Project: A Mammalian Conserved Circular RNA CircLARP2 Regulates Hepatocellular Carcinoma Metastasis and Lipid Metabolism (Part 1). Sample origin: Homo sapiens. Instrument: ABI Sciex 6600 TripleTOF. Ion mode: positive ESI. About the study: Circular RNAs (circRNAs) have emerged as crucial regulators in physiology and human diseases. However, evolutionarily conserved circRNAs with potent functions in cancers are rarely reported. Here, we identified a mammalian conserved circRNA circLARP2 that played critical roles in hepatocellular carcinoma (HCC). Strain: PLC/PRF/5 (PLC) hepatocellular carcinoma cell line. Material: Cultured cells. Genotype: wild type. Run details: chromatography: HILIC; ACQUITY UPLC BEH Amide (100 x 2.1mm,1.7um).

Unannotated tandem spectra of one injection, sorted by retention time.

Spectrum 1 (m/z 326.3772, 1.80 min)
326.375 999
207.066 333

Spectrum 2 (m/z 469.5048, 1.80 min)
469.500 999
258.282 999
256.276 999
240.267 999
177.114 999
45.033 999

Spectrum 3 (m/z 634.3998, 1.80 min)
282.279 500
184.078 999
97.069 500
95.076 500

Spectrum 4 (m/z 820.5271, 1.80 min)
761.555 63
761.485 63
761.446 32
679.557 32
679.528 63
186.080 32
185.084 63
184.069 999

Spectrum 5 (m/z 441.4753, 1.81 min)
441.479 333
338.302 666
256.267 999
256.249 666
240.263 666
230.248 666
228.220 333
212.228 666
137.063 333
69.065 333

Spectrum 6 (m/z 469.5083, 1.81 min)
469.511 999
284.289 333
284.175 333
258.273 333
256.264 666
240.267 666
230.252 333
212.230 333
169.028 333
133.086 333
89.057 333

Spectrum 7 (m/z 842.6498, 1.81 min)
842.644 999
784.594 137
783.591 137
783.547 274
783.516 274
783.484 137
783.445 137
783.398 137
757.554 137
701.550 137
586.255 137
184.076 411

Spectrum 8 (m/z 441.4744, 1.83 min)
441.476 500
368.435 250
267.004 250
256.260 999
256.249 749
230.248 500
230.239 500
212.244 500
212.228 500
207.987 250

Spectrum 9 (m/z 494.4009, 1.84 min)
494.396 999
476.332 105
476.194 105
388.331 105
344.325 210
344.302 105
322.346 210
292.124 210
240.111 210
184.080 315
184.065 105
104.101 105

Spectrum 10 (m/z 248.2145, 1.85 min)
106.092 500
91.054 999
89.020 500
88.074 999
87.040 500
84.090 500
80.048 500
74.064 999
72.042 500
70.061 500
57.069 500
56.048 500
43.020 500
42.030 500

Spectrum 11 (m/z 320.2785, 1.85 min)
272.267 140
256.269 280
228.237 999
158.034 140
89.060 140
88.078 140

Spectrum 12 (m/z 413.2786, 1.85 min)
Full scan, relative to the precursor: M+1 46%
413.273 666
310.283 999
310.256 666
310.239 333
256.260 666
252.267 333
230.243 333
228.233 333
212.234 333
184.206 666
170.079 666
170.068 666
114.039 333
85.028 333

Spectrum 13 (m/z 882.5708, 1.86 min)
882.572 999
823.465 250
797.562 250
410.190 250
184.068 250

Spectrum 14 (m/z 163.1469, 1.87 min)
135.064 500
135.051 500
120.054 500
119.028 999
117.054 500
108.044 500
98.028 500
45.038 999
41.043 500

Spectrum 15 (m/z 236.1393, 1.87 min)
180.094 999
107.043 999

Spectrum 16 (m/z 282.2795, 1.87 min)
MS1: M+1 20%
282.284 999
264.262 442
252.258 442
97.102 331
95.085 997
83.085 552
82.065 331
81.066 442
79.053 331
69.070 647
67.056 552
56.050 579
55.057 442
43.055 331

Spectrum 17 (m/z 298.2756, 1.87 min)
136.061 999
97.030 20
75.027 38
61.012 48

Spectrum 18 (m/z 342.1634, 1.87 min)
264.260 999
116.064 500
87.045 500
79.053 500

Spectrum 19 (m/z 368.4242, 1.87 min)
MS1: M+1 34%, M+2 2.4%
318.099 500
221.045 500
218.082 500
218.065 749
217.077 749
217.064 749
217.050 500
200.036 500
161.048 749
160.040 749
115.037 999
114.036 500
91.050 749
70.061 250

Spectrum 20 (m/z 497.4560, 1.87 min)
368.414 999
86.096 500

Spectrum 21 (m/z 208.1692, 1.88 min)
146.111 250
142.089 749
124.084 500
121.017 250
108.073 250
107.056 250
88.077 250
88.021 250
74.060 999
66.029 250
60.989 250
59.046 250
45.031 250

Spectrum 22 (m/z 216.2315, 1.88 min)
76.073 999
57.071 500
46.065 500

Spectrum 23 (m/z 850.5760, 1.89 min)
832.668 500
812.621 999
812.581 500
812.529 500
812.473 500
791.517 999
791.446 500
184.082 500
184.063 999

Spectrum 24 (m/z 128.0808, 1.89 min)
69.049 999

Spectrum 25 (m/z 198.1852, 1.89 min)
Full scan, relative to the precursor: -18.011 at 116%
81.042 999

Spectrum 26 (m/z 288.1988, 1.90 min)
270.316 333
270.258 333
270.244 333
243.090 666
240.258 333
226.248 333
127.958 333
116.070 999
88.075 999
81.067 333
73.028 333
58.066 333

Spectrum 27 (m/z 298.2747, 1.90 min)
136.059 999
97.024 26
75.027 24
61.009 88

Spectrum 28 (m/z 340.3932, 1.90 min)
340.391 999
322.268 222
322.240 166
227.170 111
209.164 423
136.058 166
114.090 111
113.103 111
97.062 55
96.077 55
85.105 55
71.089 111
69.067 55
67.054 55

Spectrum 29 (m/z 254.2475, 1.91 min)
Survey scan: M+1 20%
236.239 999
224.230 999
83.081 999
67.055 999
55.059 999

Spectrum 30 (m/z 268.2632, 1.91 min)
136.057 999
123.067 500
122.067 500
93.075 500
93.067 500
83.089 500
82.044 500
81.044 999
79.052 500
71.086 500
67.054 999
59.048 500
57.064 500
55.057 999

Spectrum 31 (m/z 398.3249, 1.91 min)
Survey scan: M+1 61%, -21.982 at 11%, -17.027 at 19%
256.246 250
95.081 250
85.028 999

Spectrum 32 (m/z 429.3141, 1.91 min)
429.320 999
326.289 500
326.271 500
256.253 500
225.984 500
183.156 500

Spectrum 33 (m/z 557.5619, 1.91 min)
557.559 333
312.326 333
284.310 333
284.282 666
256.276 999
256.249 333
134.083 333
133.083 333
89.055 333

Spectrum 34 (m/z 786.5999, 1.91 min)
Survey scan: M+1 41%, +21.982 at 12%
786.591 999
184.072 470

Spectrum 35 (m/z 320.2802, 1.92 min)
302.263 333
228.230 999
173.127 333
88.074 333
58.066 333

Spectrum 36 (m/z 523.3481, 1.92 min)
185.082 999
185.061 999
184.068 999
90.065 999

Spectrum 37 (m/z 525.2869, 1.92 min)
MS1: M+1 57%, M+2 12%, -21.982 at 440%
525.290 999
184.064 74

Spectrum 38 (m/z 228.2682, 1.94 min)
144.074 666
143.056 666
117.055 666
97.067 666
95.084 666
83.082 666
71.083 666
67.056 666
60.082 666
57.070 999
55.059 666
55.052 999
43.053 666
41.038 333

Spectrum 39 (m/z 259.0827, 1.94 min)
241.270 999
214.066 999
214.048 500
213.085 500
197.089 500
188.088 999
127.062 500
117.041 500
107.082 500
86.103 500
62.063 999
44.052 999
43.052 500
41.040 500

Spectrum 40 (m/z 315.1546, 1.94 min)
312.358 500
270.112 500
157.066 500
132.079 500
130.086 999
130.057 500

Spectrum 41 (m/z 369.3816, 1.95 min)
369.377 336
324.332 999
319.102 336
219.058 672
204.028 336
191.075 336
162.032 839
161.042 336
160.045 336
116.073 336
116.031 672
98.060 336
91.052 168
70.070 336

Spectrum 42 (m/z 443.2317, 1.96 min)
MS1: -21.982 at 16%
425.297 200
425.123 200
415.197 999
340.311 399
333.037 200
322.258 200
269.005 399
268.989 200
212.230 200
159.101 200

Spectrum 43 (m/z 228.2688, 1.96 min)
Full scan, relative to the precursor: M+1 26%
157.087 500
144.064 500
143.056 500
127.947 500
109.102 999
81.044 500
71.088 500
69.070 500
67.054 999
57.072 500
43.056 999
41.037 500

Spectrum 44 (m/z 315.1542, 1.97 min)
297.322 999
130.069 999

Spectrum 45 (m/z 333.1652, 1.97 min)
255.123 333
241.277 333
177.095 333
168.060 333
138.056 333
138.048 999
130.093 666
130.083 666
126.053 999
84.042 333
70.063 333

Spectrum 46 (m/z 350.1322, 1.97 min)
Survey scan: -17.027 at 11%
244.222 666
218.088 999

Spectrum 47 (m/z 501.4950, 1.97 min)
256.264 999

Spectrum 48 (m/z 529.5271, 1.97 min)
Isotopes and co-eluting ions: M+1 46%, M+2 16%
312.326 156
300.293 156
284.289 999
256.289 156
256.276 468
256.260 828
228.246 156
122.067 468

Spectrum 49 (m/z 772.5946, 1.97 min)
772.596 999
758.618 20
758.564 101
729.462 20
713.428 20
631.590 20
631.562 27
631.530 20
185.069 20
184.076 880
86.097 20

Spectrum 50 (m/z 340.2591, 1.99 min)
340.259 335
322.266 755
322.243 999
227.175 223
227.168 335
226.201 223
226.185 223
209.167 446
136.074 335
114.085 335
113.104 223
96.077 335
93.068 223
69.071 223

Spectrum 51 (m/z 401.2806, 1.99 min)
298.273 314
298.239 157
281.220 157
240.265 157
123.119 79
116.051 79
109.095 79
95.081 79
89.051 79
86.035 157
86.030 79
85.028 999
60.078 79
57.071 79

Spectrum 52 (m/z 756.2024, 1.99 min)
754.178 44
697.510 44
697.454 111
696.453 44
696.430 44
573.469 67
572.473 44
185.080 22
185.071 44
184.068 999
146.988 22
125.000 22
89.054 22
86.092 22

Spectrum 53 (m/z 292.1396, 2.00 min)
277.160 200
256.109 200
232.130 200
172.086 200
160.109 999
159.094 200
130.089 599
114.087 200
112.072 599
106.062 599
70.065 400

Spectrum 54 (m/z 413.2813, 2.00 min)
310.288 333
310.275 999
310.233 333
293.232 333
267.208 333
252.262 333
121.095 333
116.010 333
105.063 333
97.006 333
93.067 333
81.066 333
76.020 333

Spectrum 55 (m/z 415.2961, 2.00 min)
398.285 157
398.248 157
312.286 470
254.280 157
254.273 313
133.091 313
133.079 157
119.087 999
119.077 470
107.082 157
91.052 157
89.060 313
45.037 157
45.030 157

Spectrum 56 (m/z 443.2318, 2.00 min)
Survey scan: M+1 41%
443.232 999
415.189 122

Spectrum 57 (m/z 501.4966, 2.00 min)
284.292 96
256.260 999
228.226 96
200.119 48
88.075 48

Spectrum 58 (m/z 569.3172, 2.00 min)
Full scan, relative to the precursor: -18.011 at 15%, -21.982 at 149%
569.313 999
256.264 401
184.074 602

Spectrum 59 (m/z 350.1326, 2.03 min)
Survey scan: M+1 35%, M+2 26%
277.087 64
276.099 64
244.232 128
244.215 64
218.090 999
200.087 192
180.067 64
173.068 192
151.099 128
96.062 64
96.054 192
89.061 128
84.055 64
45.037 128

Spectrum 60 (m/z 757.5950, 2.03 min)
757.588 999
698.485 50
698.463 50
698.426 50
697.479 50
616.565 50
574.498 25
574.484 50
281.050 25
185.076 124
184.076 655
184.045 25
98.984 25
86.095 25

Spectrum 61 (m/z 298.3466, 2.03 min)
145.029 29
136.062 999
75.029 29
61.009 54

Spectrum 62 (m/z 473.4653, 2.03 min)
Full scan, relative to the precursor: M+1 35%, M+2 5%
256.266 999
228.252 250
228.224 749

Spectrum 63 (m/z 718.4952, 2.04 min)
577.526 91
184.070 999

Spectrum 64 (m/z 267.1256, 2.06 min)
209.150 336
151.092 336
150.067 168
145.063 168
124.086 503
123.086 999
122.070 875
121.085 168
105.034 168
98.986 168
98.979 168
81.068 168
81.044 503
72.041 168

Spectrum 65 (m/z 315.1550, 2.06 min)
130.084 999
84.038 999

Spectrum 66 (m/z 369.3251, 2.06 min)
312.261 999
255.217 999
219.064 999
212.244 500
204.018 500
203.074 500
174.038 500
162.044 999
162.030 999
160.040 999
116.042 500
91.054 500
90.052 500
70.069 500

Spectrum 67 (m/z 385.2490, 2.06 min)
340.259 999
322.247 999
171.119 999
93.068 999
81.071 999
79.052 999

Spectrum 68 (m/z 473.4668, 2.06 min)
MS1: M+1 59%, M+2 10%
256.275 500
256.262 999
228.254 250
228.222 999
200.188 250

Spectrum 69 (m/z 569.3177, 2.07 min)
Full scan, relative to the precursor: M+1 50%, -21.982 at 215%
185.078 333
184.066 999
104.110 333

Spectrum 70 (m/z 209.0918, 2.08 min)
166.134 500
150.080 500
149.091 500
138.061 999
123.044 500
103.047 500
87.061 500
84.035 500
82.950 500
74.059 999
70.069 999
70.061 500
57.053 500

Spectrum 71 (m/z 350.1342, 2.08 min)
264.086 101
244.217 203
218.092 999
200.071 101
173.073 405
151.088 101
96.061 203
89.053 101
45.031 101

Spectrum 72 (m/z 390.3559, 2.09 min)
390.357 999
312.152 333
298.311 333
298.297 333
292.304 666

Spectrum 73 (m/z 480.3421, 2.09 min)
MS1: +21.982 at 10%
339.277 250
339.254 250
240.084 250
184.066 749
181.027 250
166.060 250
104.111 999
86.090 250

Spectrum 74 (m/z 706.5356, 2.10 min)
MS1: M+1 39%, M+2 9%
706.535 660
186.078 26
185.078 41
184.070 999

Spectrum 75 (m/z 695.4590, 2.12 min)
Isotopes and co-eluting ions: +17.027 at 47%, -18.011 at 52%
692.546 333
692.509 333
571.505 333
571.478 666
571.465 999
549.463 333
186.078 333
184.072 666
146.982 999

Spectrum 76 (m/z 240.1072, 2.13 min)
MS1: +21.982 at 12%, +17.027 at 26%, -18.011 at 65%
204.087 333
168.082 333
166.065 666
152.047 666
141.056 333
134.051 333
111.060 333
110.033 333
98.972 999
97.099 333
86.031 333
83.084 333
57.068 333

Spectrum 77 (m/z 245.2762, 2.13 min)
245.275 500
181.097 999
130.067 999
130.057 500
114.094 500
87.043 500

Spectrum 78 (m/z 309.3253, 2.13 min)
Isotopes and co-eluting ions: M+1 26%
309.637 40
309.328 999

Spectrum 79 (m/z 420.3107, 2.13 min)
165.055 999
136.067 500
87.044 500

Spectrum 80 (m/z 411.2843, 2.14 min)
112.998 999
71.082 500

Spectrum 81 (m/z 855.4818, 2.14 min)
837.640 333
837.428 333
797.590 333
770.536 999
770.481 666
770.446 333
754.549 999
754.514 666
726.562 333
726.501 666

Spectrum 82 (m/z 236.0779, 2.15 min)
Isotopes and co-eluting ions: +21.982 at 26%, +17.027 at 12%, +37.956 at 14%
180.104 44
166.067 44
165.066 999
164.056 44
152.054 44
147.057 44
123.041 44
120.037 89
116.139 89
115.131 89
114.130 89
86.091 44
84.046 44

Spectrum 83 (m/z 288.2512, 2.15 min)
130.065 250
124.089 999
124.080 500
116.075 500
109.094 250

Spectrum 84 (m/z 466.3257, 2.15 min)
466.323 999
312.311 999

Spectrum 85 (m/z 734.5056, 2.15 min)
186.072 83
185.077 242
184.074 999

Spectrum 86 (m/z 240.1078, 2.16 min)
204.071 500
179.077 500
178.067 500
177.082 500
162.071 999
152.049 999
141.063 999
135.037 500
109.041 500
98.977 999
98.958 999
86.032 500
83.082 500
57.068 500

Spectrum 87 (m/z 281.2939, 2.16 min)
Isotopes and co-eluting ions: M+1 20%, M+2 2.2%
281.296 999
265.008 21
151.018 21
150.018 21
149.021 21
116.051 21
97.080 42
88.020 21
43.016 21

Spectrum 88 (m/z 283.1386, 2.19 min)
283.139 220
151.096 999
85.029 110

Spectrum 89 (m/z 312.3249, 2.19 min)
312.324 999
294.313 89
97.099 30
83.090 89
83.081 30
69.073 59
62.061 89
58.066 59
57.066 30
55.053 59
44.052 59
43.054 30

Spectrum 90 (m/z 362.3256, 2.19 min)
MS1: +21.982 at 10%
362.322 999
314.319 500
270.295 250
270.277 749
270.261 500
256.269 250
104.069 250
88.071 250
74.061 250
70.062 250

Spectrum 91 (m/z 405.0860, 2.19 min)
405.194 999
